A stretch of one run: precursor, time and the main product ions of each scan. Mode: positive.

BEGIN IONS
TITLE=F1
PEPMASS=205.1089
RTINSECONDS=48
188.0705 100
146.0596 40
159.0915 16
189.0738 15
144.0801 11
117.0573 9
118.0665 9
115.0549 6
142.0615 5
132.0801 4
145.9288 4
130.0629 4
143.0717 4
160.0922 4
145.0726 3
163.9359 3
91.0562 3
141.0917 3
END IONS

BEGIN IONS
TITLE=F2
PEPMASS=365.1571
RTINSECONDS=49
146.0561 100
114.0910 96
223.0980 96
111.1163 92
182.0818 88
211.0397 88
206.1069 84
243.0972 84
346.9192 84
144.0782 76
167.0777 76
205.0996 56
END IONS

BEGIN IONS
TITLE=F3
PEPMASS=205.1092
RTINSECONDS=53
188.0707 100
146.0606 25
189.0747 17
159.0898 10
132.0805 10
144.0800 9
115.0537 9
117.0564 8
170.0591 7
118.0627 6
143.0720 5
130.0683 4
142.0644 4
147.0617 4
116.0583 4
190.0776 4
160.0950 3
145.9251 3
END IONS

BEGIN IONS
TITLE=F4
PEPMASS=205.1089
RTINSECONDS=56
188.0701 100
146.0595 36
189.0716 13
118.0636 10
159.0916 9
143.0734 8
144.0792 7
117.0552 7
115.0524 6
132.0803 6
147.0635 6
170.0556 5
91.0530 5
142.0642 3
130.0642 3
163.9435 2
188.0098 2
136.9752 2
END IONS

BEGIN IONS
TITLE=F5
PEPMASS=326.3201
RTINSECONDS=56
285.2776 100
303.2877 25
286.2818 22
267.2654 21
125.0960 9
268.2693 8
149.1369 7
155.1780 7
255.0853 7
98.1162 7
103.0730 7
120.0644 6
157.1233 6
96.0866 6
97.1007 6
249.0941 6
291.0537 6
107.0836 6
END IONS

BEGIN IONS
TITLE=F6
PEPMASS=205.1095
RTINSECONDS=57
188.0708 100
146.0600 30
189.0733 14
144.0803 10
118.0637 8
159.0905 8
147.0618 7
117.0576 6
115.0549 5
130.0651 4
132.0808 3
188.1244 3
170.0591 3
142.0653 3
116.0635 2
155.0603 2
169.0868 2
190.0709 2
END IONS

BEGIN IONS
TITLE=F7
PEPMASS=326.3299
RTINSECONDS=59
285.2785 100
286.2808 20
267.2697 12
268.2730 9
266.3071 9
111.1163 8
218.9952 8
257.2428 8
95.0894 8
123.1151 8
165.1609 8
114.0952 8
96.0905 7
177.1842 7
135.1131 7
145.1153 7
195.1727 7
219.1953 7
END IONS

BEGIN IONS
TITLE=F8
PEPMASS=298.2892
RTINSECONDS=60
257.2451 100
258.2455 25
275.2554 20
239.2343 10
276.2604 9
101.0625 8
123.1169 8
201.1957 7
109.1007 7
90.0590 7
160.9922 7
280.1247 7
111.1153 6
183.0945 6
184.1047 6
219.2122 6
127.1524 6
171.1393 6
END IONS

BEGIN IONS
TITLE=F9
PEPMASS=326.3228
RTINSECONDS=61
285.2786 100
286.2824 32
267.2698 27
303.2881 18
304.2903 12
109.1002 9
265.2524 9
229.2131 9
95.0865 8
324.1537 8
249.2584 6
139.0070 5
163.1639 5
219.2012 5
221.1482 5
243.2331 5
131.1060 4
151.1484 4
END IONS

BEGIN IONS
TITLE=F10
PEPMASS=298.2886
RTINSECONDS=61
257.2464 100
239.2369 32
258.2515 32
275.2578 29
187.1684 12
173.1591 10
160.1419 10
97.0302 9
167.1548 9
179.1799 9
109.1003 8
177.0943 8
101.0545 8
131.1087 8
137.1358 8
123.1186 7
209.0946 7
233.0780 7
END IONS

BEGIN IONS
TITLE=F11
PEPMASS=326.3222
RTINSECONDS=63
285.2790 100
286.2792 27
303.2907 17
139.1117 9
109.1010 9
267.2678 9
137.1314 8
111.1163 6
249.2551 6
131.0718 6
166.1692 5
251.2608 5
95.0849 5
316.9599 5
103.0751 5
179.1746 5
209.1895 5
283.1810 5
END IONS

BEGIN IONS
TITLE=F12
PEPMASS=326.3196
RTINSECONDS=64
285.2791 100
303.2879 25
286.2831 23
267.2699 21
103.0750 8
128.1543 8
95.0843 7
177.1645 7
195.1790 7
113.1331 7
201.1828 6
199.1676 6
159.1334 5
119.9664 5
268.2762 4
113.1035 4
125.0961 4
149.1317 4
END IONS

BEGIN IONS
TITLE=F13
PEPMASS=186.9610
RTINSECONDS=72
146.0595 100
144.0805 50
118.0645 24
143.0732 19
142.0661 15
115.0514 13
170.0592 13
147.0640 11
141.0570 10
100.9318 9
141.0905 9
184.9674 9
171.0560 8
163.9376 8
145.0773 8
185.0528 8
119.0666 7
114.9675 7
END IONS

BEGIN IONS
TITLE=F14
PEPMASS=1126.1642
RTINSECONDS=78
205.0977 100
188.0703 59
922.0114 37
206.0983 18
923.0092 12
146.0595 11
789.9996 7
132.0753 7
910.6086 7
147.0627 6
799.6572 6
912.5595 6
943.9853 6
295.1076 6
409.1806 6
1033.7838 6
133.0849 6
188.1057 6
END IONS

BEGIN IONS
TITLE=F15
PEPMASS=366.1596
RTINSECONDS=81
201.1000 100
273.9566 100
205.0908 96
105.0668 88
118.0643 79
END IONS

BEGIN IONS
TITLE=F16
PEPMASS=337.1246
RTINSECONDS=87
257.2461 100
137.1382 49
188.9243 49
296.9137 49
335.1901 49
335.1290 39
END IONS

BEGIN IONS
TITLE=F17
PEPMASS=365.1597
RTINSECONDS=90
167.0726 100
333.0917 84
322.8593 81
205.0778 74
203.9377 68
329.1195 68
215.0530 65
271.9988 65
285.2777 65
END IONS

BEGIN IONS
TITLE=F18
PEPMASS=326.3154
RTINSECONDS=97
285.2772 100
303.2885 25
267.2681 15
286.2830 12
109.0970 11
268.2690 11
304.2854 10
229.2122 9
287.2823 8
159.1385 8
103.0832 7
145.1230 7
159.0733 7
207.9722 7
93.0705 6
121.0993 6
167.1450 6
243.2324 6
END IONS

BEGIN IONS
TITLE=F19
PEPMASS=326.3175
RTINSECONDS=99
285.2785 100
286.2782 22
303.2870 19
267.2680 11
304.2949 8
249.2585 8
209.1896 7
201.1832 7
268.2707 5
265.2571 5
222.0895 4
111.1188 4
153.1244 4
166.1693 4
127.1503 4
143.1085 4
183.2130 4
233.2147 4
END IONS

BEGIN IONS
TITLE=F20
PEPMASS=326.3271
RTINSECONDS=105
285.2789 100
286.2820 23
303.2895 22
267.2675 12
165.1637 10
139.1127 9
109.1013 8
167.1832 7
304.2940 7
247.2437 6
111.1123 6
160.1383 6
249.2576 6
265.2573 6
96.0867 5
287.2898 5
301.1530 5
202.1864 5
END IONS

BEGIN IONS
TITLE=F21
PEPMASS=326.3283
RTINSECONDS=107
285.2782 100
286.2842 33
303.2910 23
267.2655 19
109.1011 16
137.1307 8
166.0873 6
284.2730 6
103.0691 6
99.0817 6
123.1183 6
163.1462 6
191.1745 6
152.1517 6
248.2635 6
265.2555 6
111.1143 5
185.0936 5
END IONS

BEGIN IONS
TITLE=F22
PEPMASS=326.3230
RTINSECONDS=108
285.2783 100
303.2878 24
286.2831 22
267.2673 15
249.2533 10
89.0619 9
95.0857 8
200.0104 8
149.1284 7
153.1245 6
233.2118 6
240.1363 6
110.1023 6
111.0766 6
125.1340 6
157.1284 6
127.0719 6
137.1336 6
END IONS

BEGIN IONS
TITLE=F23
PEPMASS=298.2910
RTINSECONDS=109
257.2469 100
275.2621 23
258.2521 23
240.2370 12
109.1010 11
137.1322 10
138.1459 9
272.1597 9
118.0816 9
159.1185 9
210.9388 9
97.0989 9
107.0844 9
117.9585 9
165.1611 9
205.0495 9
103.0731 8
125.1295 8
END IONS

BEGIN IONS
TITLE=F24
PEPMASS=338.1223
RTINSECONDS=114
105.0342 100
130.1063 100
311.1116 100
241.9079 95
332.2180 95
299.2926 90
336.1505 90
END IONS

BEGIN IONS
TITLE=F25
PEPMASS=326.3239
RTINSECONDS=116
285.2791 100
303.2910 21
286.2838 19
137.1359 13
267.2669 11
287.2828 9
268.2654 7
95.0841 7
216.2092 6
192.9572 6
304.2985 6
135.1178 5
143.1109 5
111.1164 5
151.1504 5
159.1351 5
215.1951 5
223.2038 5
END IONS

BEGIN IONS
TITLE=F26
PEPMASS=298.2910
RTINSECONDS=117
257.2468 100
275.2570 33
258.2535 24
187.1684 13
239.2374 13
167.0892 12
232.0746 12
259.2610 10
276.2570 10
109.0999 8
159.1360 8
196.0460 8
135.1178 8
149.0702 8
219.2102 8
121.0840 7
163.1494 7
164.0438 7
END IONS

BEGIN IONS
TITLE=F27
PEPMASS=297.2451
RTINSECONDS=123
257.2478 100
258.2470 26
239.2351 24
275.2532 14
233.2311 10
275.1923 10
112.1184 9
149.1181 9
154.9876 9
266.1420 9
123.1139 9
171.1785 9
276.2601 9
103.0792 8
113.0952 8
117.0900 8
131.0856 8
149.1479 8
END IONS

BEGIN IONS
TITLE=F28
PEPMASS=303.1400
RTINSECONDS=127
137.0592 100
94.0435 19
122.0372 14
151.0379 14
243.0317 10
112.0888 10
153.0668 10
125.0606 9
138.0636 9
261.0708 9
274.1161 9
123.0478 9
182.0655 9
285.2812 9
182.9951 8
271.0980 8
144.0829 8
193.1339 8
END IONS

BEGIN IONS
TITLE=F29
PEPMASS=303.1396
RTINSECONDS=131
137.0596 100
122.0374 31
138.0633 11
273.1119 10
241.0861 10
262.7988 9
286.2811 9
285.1097 9
285.2751 9
207.0729 8
281.1441 8
153.0752 7
181.0638 6
94.0425 6
253.0858 6
105.8611 6
144.0782 6
155.0692 6
END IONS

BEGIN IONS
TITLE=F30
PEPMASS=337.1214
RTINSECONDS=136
206.1013 100
188.0737 79
101.0586 63
221.9978 63
207.0986 61
335.1853 58
168.0326 53
189.0828 53
205.0950 50
226.9723 50
294.0056 50
335.1412 47
319.1697 34
END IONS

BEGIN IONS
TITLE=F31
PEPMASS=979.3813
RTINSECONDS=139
501.1591 100
502.1653 14
503.1678 11
496.1904 9
301.0839 7
317.0826 7
185.0798 6
317.1272 6
197.0772 6
498.2081 6
622.7190 5
390.1477 5
154.0583 5
297.0475 5
724.0880 5
908.7502 5
383.0566 5
188.0154 5
END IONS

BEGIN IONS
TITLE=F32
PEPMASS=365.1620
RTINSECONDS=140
167.0693 100
193.0815 34
165.0589 27
139.0704 24
265.0758 24
268.0654 24
155.0419 21
125.0628 20
363.1673 20
185.0746 19
194.0911 19
274.1048 19
328.0889 19
350.0963 19
168.0685 16
END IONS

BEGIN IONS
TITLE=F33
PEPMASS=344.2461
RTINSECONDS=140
163.0757 100
327.2007 72
105.0335 41
133.0858 29
177.1121 26
283.1681 26
164.0779 23
253.0911 16
181.0468 15
328.2072 14
185.0792 12
203.1038 12
190.1285 11
239.1451 11
209.0056 11
151.1063 10
123.0807 10
215.1011 10
END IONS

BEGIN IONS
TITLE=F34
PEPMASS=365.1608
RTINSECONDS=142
167.0700 100
117.0791 81
344.2213 73
198.1225 70
363.1670 68
152.0414 65
120.0775 62
162.0687 62
183.0623 59
223.0654 59
204.0882 57
157.1383 54
167.1420 54
265.0402 54
268.1631 54
103.0610 51
151.0966 51
201.1028 51
END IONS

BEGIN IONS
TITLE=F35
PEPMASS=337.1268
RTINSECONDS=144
137.0940 100
97.0636 96
299.0863 96
335.1532 96
120.0819 92
143.1205 87
215.0356 87
249.1446 87
302.1059 87
179.1002 83
244.9790 83
227.1550 79
235.1102 79
257.0517 79
END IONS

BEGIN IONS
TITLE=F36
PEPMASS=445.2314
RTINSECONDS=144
265.1436 100
266.1451 26
247.1348 24
235.1309 21
131.0856 10
217.1204 10
355.1814 9
133.0872 9
160.1182 9
133.0643 8
141.0681 8
161.0967 8
112.9831 8
159.1128 8
227.1700 8
135.0809 7
162.0991 7
313.1068 7
END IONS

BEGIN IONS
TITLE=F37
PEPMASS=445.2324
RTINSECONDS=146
265.1439 100
247.1329 22
266.1479 12
217.1156 6
159.1145 5
147.0768 5
248.1356 5
267.1508 4
310.1515 4
242.1584 4
149.0594 3
186.1227 3
391.1706 3
442.1075 3
111.0409 3
132.0570 3
135.0768 3
145.0630 3
END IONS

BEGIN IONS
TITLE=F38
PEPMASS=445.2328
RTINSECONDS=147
265.1430 100
247.1332 36
266.1475 25
235.1331 11
248.1400 11
217.1210 11
201.1207 10
159.0891 9
229.1203 9
119.0871 9
189.0963 7
399.1801 7
442.9145 7
141.0751 6
193.0454 6
193.0903 6
209.0802 6
136.0739 6
END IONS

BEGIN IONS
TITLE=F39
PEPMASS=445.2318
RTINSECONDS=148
265.1429 100
247.1338 22
266.1445 15
119.0853 10
235.1365 10
186.1064 8
185.1312 8
91.0544 7
144.0937 7
159.1162 7
187.1112 7
203.1321 7
172.0925 7
201.1224 7
257.0578 7
285.1181 7
392.2234 7
111.0442 6
END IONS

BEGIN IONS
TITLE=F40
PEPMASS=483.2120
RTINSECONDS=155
315.1211 100
137.0588 97
281.1339 79
297.1100 69
252.1409 46
463.1780 46
201.1271 44
233.0750 44
133.0504 41
165.0537 41
108.0611 39
158.0843 39
159.0782 39
341.0893 39
116.0702 38
133.0665 38
243.9623 38
255.0976 38
END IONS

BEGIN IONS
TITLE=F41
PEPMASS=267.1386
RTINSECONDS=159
249.1110 100
250.1147 18
265.1504 15
128.0619 13
144.0592 12
204.0840 12
129.0724 11
115.0541 10
189.0936 10
145.0642 10
245.0879 9
126.0430 8
247.0223 8
140.0546 7
127.0545 7
171.0432 7
187.0730 7
231.0954 7
END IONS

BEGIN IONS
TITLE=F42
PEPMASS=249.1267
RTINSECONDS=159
189.0844 100
221.1168 100
173.0564 79
219.1000 74
91.0580 72
163.0929 72
207.1015 72
128.0606 67
171.0406 67
196.0460 64
203.1074 64
227.0951 64
159.0858 62
107.0467 59
155.0543 59
157.0639 59
173.1244 59
186.0685 59
END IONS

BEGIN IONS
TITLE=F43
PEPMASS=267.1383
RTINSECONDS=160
249.1118 100
250.1140 28
128.0632 18
144.0553 16
265.1375 15
129.0664 12
231.0973 12
219.1021 11
207.0575 10
237.1142 10
108.9122 9
173.0575 9
156.0685 8
160.0527 8
235.0278 8
209.1189 8
215.1727 8
127.0539 7
END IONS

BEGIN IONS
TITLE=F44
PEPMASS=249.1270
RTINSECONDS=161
115.0548 100
187.0762 86
161.0932 80
128.0608 70
131.0838 64
157.0630 58
204.0776 58
104.0625 56
215.1260 56
231.0990 54
143.1038 46
176.0588 46
149.0556 44
172.0484 44
185.0584 44
188.0781 44
227.0801 44
93.0705 42
END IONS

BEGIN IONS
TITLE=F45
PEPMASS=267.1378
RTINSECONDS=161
249.1123 100
250.1164 31
115.0525 17
128.0617 17
116.0606 16
205.0859 14
141.0695 13
159.0797 11
129.0656 11
187.0766 8
219.1012 8
245.0475 8
265.1377 8
192.1516 8
175.0709 7
142.0735 7
190.0640 7
157.0603 6
END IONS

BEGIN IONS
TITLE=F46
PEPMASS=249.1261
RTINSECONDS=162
231.1002 100
233.1169 49
217.0827 43
141.0686 37
189.0881 37
204.0768 35
115.0534 34
144.0562 32
159.0798 31
187.0742 31
221.0982 28
225.9461 27
166.0105 26
173.0669 25
225.0594 25
98.9749 24
116.0617 23
179.0045 23
END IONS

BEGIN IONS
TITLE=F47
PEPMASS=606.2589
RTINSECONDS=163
198.1143 100
365.1342 93
192.0387 83
263.1389 77
151.0405 70
411.1660 70
129.0721 67
292.1235 67
417.1379 67
453.1578 67
535.1495 67
537.8388 67
211.1323 63
251.0878 63
267.1549 63
342.1075 63
349.1598 63
315.1541 53
END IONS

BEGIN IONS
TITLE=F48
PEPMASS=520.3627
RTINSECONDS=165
503.3055 100
219.1007 96
177.1125 21
504.3074 18
239.0859 18
498.4980 16
220.1042 14
265.1681 12
133.0845 12
189.0912 11
237.1786 11
485.3023 10
309.1910 10
459.2826 10
181.0532 9
480.4791 9
185.0936 9
507.4987 8
END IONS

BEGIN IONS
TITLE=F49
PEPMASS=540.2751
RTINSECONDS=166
219.1011 100
237.1101 58
220.1039 35
181.0521 28
189.0950 15
201.0921 15
324.1520 13
498.4931 13
323.1453 12
188.0863 11
239.0851 11
182.0512 11
199.0596 11
281.2841 10
283.1458 10
434.2008 10
197.0132 10
295.0838 10
END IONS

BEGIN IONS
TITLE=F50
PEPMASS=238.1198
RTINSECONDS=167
192.1008 100
120.0799 95
166.0856 58
219.1029 53
189.0911 42
105.0322 32
109.0659 21
158.9982 21
185.0882 21
155.1040 21
170.0903 21
221.1171 21
236.1571 21
95.0876 20
223.1012 20
134.0661 19
143.1117 19
155.0516 19
END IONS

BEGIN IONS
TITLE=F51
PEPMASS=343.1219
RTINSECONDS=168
181.0501 100
163.0760 43
105.0331 28
325.0937 24
164.0776 20
199.0576 14
155.0709 14
182.0554 13
185.1633 10
106.0365 9
110.0368 9
125.0221 8
157.1060 7
215.0270 7
235.0585 7
304.0962 7
140.0476 6
143.0944 6
END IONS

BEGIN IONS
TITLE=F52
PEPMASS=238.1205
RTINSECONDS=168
120.0821 100
192.1006 75
193.1042 42
166.0876 40
103.0510 32
105.0352 22
127.0876 20
191.0706 20
202.0598 20
145.0656 19
149.0654 19
173.0565 19
215.0299 19
219.2132 19
223.1309 19
104.0585 18
174.0728 18
202.1220 17
END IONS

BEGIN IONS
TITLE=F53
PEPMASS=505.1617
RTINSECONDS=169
502.1221 100
109.1033 88
193.0650 79
365.0929 76
167.1858 73
267.1496 71
193.1092 68
337.1173 68
279.1334 65
445.2361 65
475.1814 65
120.1299 62
219.0837 62
225.0594 62
133.0872 59
141.0115 59
162.0789 59
181.0500 59
END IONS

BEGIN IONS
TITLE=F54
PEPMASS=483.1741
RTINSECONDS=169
181.0492 100
231.0640 26
343.1042 25
199.0624 17
153.0546 16
182.0569 15
299.1173 14
169.0547 13
241.0697 12
481.2857 12
267.1564 11
176.0483 10
283.0600 9
151.0373 9
242.0751 9
184.0699 8
268.1564 8
353.1274 8
END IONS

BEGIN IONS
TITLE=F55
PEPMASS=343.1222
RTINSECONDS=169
181.0504 100
163.0754 48
325.0917 23
105.0330 18
182.0563 18
125.0228 9
127.0393 9
199.0604 9
153.0523 8
213.1605 7
140.0475 7
185.1639 5
200.0638 5
326.1005 5
341.2705 5
173.0819 5
164.0783 4
106.0374 4
END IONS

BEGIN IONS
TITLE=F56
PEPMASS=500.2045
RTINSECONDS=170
181.0484 100
343.1031 30
182.0523 16
325.0926 14
140.0482 9
344.0995 9
239.0868 7
283.0875 7
199.0599 6
342.8100 6
133.0895 5
265.0596 5
497.2040 5
98.9788 5
233.0690 5
278.0954 5
284.1628 5
309.0426 5
END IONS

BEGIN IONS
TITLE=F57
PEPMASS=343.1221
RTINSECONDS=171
181.0491 100
163.0753 27
325.0932 16
199.0599 12
105.0321 7
155.0675 6
182.0524 6
97.0289 5
341.1873 5
164.0782 4
123.0433 3
123.0058 3
140.0447 3
297.1877 3
326.0950 3
289.1441 3
341.2629 3
283.1477 3
END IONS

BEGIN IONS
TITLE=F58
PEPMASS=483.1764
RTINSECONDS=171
181.0497 100
182.0517 26
343.1022 26
231.0636 23
325.0904 22
153.0557 19
199.0574 16
151.0403 10
326.0988 10
313.0872 9
125.0575 9
265.1385 9
451.1731 9
137.0660 8
140.0459 8
207.0632 7
480.2478 7
97.0361 6
END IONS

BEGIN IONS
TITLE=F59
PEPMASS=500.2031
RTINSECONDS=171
181.0491 100
343.1001 57
199.0571 24
325.0915 22
344.1074 12
182.0535 12
140.0420 9
123.0499 7
138.0276 7
135.0878 6
300.0049 6
110.9697 6
183.0501 6
326.0933 6
458.9742 6
137.0624 6
171.0743 6
203.0670 6
END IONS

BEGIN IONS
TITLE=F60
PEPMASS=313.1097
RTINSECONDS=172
151.0390 100
149.0600 40
105.0330 16
133.0620 13
169.0501 13
181.0479 10
297.0851 9
295.0833 9
137.1005 8
233.0812 8
166.1283 8
233.1601 8
280.1450 8
311.1942 8
150.0281 7
253.1279 7
193.0759 7
293.2220 7
END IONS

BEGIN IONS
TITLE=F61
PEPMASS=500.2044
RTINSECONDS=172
181.0500 100
343.1023 33
283.1524 19
199.0609 18
153.0553 10
182.0542 10
123.0455 8
344.1039 8
209.1465 8
325.0927 8
127.0449 6
255.1046 6
133.1010 5
181.1334 5
237.0132 5
125.0228 5
169.0986 5
103.0408 5
END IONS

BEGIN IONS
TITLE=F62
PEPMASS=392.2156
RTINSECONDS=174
260.1507 100
160.0614 29
172.0598 22
137.0580 15
189.0636 14
261.1544 12
163.0752 12
242.1424 11
186.0762 11
221.1129 10
143.9900 9
231.1156 9
317.1334 9
131.0489 8
177.0927 8
188.0591 8
195.0952 8
311.1013 8
END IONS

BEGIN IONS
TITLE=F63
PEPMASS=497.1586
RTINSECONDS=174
181.0498 100
171.0693 13
343.1023 12
182.0525 12
337.1051 11
344.1059 7
199.0597 7
325.0947 6
327.0995 5
339.1244 5
111.0934 5
148.0863 5
333.1374 5
110.0364 4
153.0537 4
157.0662 4
482.2239 4
138.0323 4
END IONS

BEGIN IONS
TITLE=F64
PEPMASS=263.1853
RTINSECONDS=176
182.1063 100
227.1645 12
219.0918 7
261.1575 6
232.0376 5
193.0739 5
235.0655 5
228.1699 5
209.1518 4
261.1342 4
183.1054 4
225.1458 4
100.0716 3
201.0837 3
210.1626 3
154.0775 3
184.1062 3
113.0380 3
END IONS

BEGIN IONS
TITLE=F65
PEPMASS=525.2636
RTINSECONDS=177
137.0589 100
327.1602 88
295.1334 78
365.1350 42
328.1624 27
181.0487 22
345.1681 22
122.0361 17
296.1364 16
133.0633 16
189.0865 16
163.0757 15
221.1152 15
369.1674 14
94.0384 13
177.0917 12
131.0468 12
220.1032 12
END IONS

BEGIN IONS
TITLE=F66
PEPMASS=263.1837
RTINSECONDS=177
182.1069 100
227.1288 24
227.1622 22
201.0768 15
245.1381 14
191.0343 13
246.1423 13
193.0748 12
261.1304 11
154.0725 10
235.0599 9
171.1004 9
209.1543 8
219.0874 8
232.0402 8
237.1015 8
123.0752 7
163.0280 7
END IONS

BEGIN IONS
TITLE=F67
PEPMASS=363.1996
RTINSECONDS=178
137.0589 100
163.0763 56
295.1347 39
122.0355 26
263.1058 21
203.1068 21
327.1612 21
187.0489 16
282.0978 15
138.0615 15
189.0937 14
105.0337 13
133.0645 12
164.0777 12
291.0975 12
155.1460 10
134.9769 9
149.0604 9
END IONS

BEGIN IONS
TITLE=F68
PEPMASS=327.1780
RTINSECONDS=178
163.1327 100
285.2787 59
137.0594 47
107.0703 38
163.0745 32
164.1368 25
295.1318 21
303.2866 16
286.2819 13
117.0684 10
188.1762 10
101.0933 9
122.0339 9
155.0593 9
267.2690 9
325.1965 9
285.1082 9
151.0734 8
END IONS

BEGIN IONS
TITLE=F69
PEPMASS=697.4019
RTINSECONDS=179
694.4145 100
369.2298 94
542.3480 94
570.2135 84
653.4214 77
327.1173 74
534.1286 74
585.3528 71
675.4055 71
308.6931 68
365.1572 68
436.1914 68
451.2170 68
544.7073 68
106.0718 65
250.1812 65
254.1179 65
273.1806 65
END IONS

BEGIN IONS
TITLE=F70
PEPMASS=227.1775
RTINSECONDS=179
209.1521 100
151.1120 45
191.1449 44
109.1000 42
210.1557 29
173.1332 28
125.0956 25
133.1012 23
153.0938 23
99.0407 22
123.0808 22
127.1121 21
149.1340 20
131.0850 17
135.0815 17
127.0730 16
122.1005 15
149.1016 14
END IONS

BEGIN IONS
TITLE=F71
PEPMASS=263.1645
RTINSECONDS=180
245.1389 100
227.1275 92
171.1001 43
189.1115 32
125.0948 31
246.1407 24
182.1092 20
209.1523 20
228.1318 18
173.0857 10
130.0088 10
169.1192 9
100.1134 9
111.0765 8
261.1188 8
111.0430 8
123.0785 8
128.0598 8
END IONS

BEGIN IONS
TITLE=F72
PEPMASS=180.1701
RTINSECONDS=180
163.1329 100
107.0708 51
147.0449 34
161.0577 23
119.0492 22
107.0503 17
146.0368 16
148.0475 14
164.1367 11
160.0426 10
165.1354 10
145.1247 10
118.0359 9
149.0513 9
154.0730 9
105.0729 8
128.0587 8
166.0667 8
END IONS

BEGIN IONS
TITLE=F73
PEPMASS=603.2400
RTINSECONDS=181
197.0779 100
167.0725 44
331.1138 34
432.6565 29
91.0541 26
418.1369 25
487.2967 25
115.0507 24
267.1066 24
527.1716 24
248.1067 23
249.1004 23
296.1741 23
320.1180 23
137.0623 22
203.0216 22
253.1616 22
299.1892 22
END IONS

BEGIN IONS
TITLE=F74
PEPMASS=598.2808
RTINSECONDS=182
265.1085 100
205.0852 42
266.1104 41
417.1556 40
435.1649 39
235.0946 36
401.1605 35
263.0906 29
190.0614 27
167.0697 20
217.0869 19
233.0802 18
173.0603 17
202.0647 16
181.0485 16
267.1120 15
330.1078 15
383.1486 14
END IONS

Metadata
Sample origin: Homo sapiens
Mass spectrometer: maXis
Material: skin swab
Project: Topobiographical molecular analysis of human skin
